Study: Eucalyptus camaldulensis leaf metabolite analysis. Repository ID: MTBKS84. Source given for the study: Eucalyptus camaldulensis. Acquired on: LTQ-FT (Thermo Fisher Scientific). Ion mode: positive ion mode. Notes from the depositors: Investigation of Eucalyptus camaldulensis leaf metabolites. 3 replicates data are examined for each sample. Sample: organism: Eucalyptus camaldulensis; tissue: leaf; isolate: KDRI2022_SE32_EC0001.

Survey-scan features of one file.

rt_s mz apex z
2960 311.995 1.2e4 -
2962 692.408 1.1e4 -
2966 387.217 3.2e4 1
2968 991.563 1.8e4 1
2970 691.405 3.6e4 -
2970 473.290 2.0e4 -
2970 986.609 1.5e4 1
2972 455.280 3.9e4 -
2973 235.181 7.6e4 -
2973 376.039 5.3e4 1
2973 827.495 3.1e4 1
2975 380.033 2.0e4 -
2977 455.280 7.7e4 1
2977 473.291 6.5e4 1
2977 998.624 2.3e4 1
2977 455.265 1.1e4 1
2981 1126.691 1.2e4 -
2983 759.431 2.0e4 -
2983 1123.724 1.7e4 1
2985 511.209 2.4e4 1
2985 1123.595 2.1e4 1
2991 236.184 1.4e4 -
2996 376.038 4.5e4 1
2996 621.272 1.4e4 -
2996 687.256 1.3e4 1
2998 235.181 6.7e4 -
3004 1123.624 1.1e4 1
3006 540.612 1.3e4 3
3008 308.001 6.4e4 1
3008 609.272 5.9e4 -
3008 307.994 1.1e4 1
3014 308.003 2.1e4 -
3021 625.277 1.5e4 1
3023 610.259 2.7e4 -
3023 829.392 1.1e4 2
3029 610.272 1.8e4 -
3029 397.216 1.4e4 -
3031 607.267 2.6e4 1
3031 308.002 1.4e4 -
3031 309.999 1.1e4 -
3044 610.259 3.3e4 1
3044 811.405 2.1e4 1
3044 811.374 1.9e4 -
3054 397.213 1.8e4 1
3054 625.278 1.5e4 -
3065 609.272 6.5e4 1
3065 810.385 3.2e4 2
3065 610.267 2.1e4 1
3065 397.215 2.0e4 -
3065 811.405 1.6e4 -
3065 308.002 1.2e4 -
3065 309.998 1.1e4 -
3065 1124.666 1.1e4 1
3076 397.213 2.3e4 -
3076 609.304 1.2e4 -
3078 625.278 1.8e4 -
3078 829.392 1.3e4 2
3084 610.275 1.8e4 -
3088 609.257 7.3e4 1
3088 811.374 1.9e4 -
3088 822.413 1.2e4 1
3090 810.873 4.5e4 -
3090 810.903 4.0e4 -
3090 1125.690 2.7e4 -
3090 810.442 1.9e4 2
3098 308.002 1.2e4 -
3110 810.402 4.7e4 -
3110 611.289 4.5e4 -
3110 610.277 4.1e4 1
3110 821.912 2.9e4 -
3110 397.216 2.4e4 -
3110 610.268 2.4e4 1
3153 609.294 5.4e4 -
3153 308.001 1.1e4 -
3155 810.903 4.1e4 -
3155 610.275 1.9e4 -
3163 810.372 5.0e4 -
3165 821.409 3.1e4 -
3165 810.441 1.9e4 2
3167 631.265 1.2e4 -
3205 810.416 5.3e4 2
3205 810.372 1.2e4 2
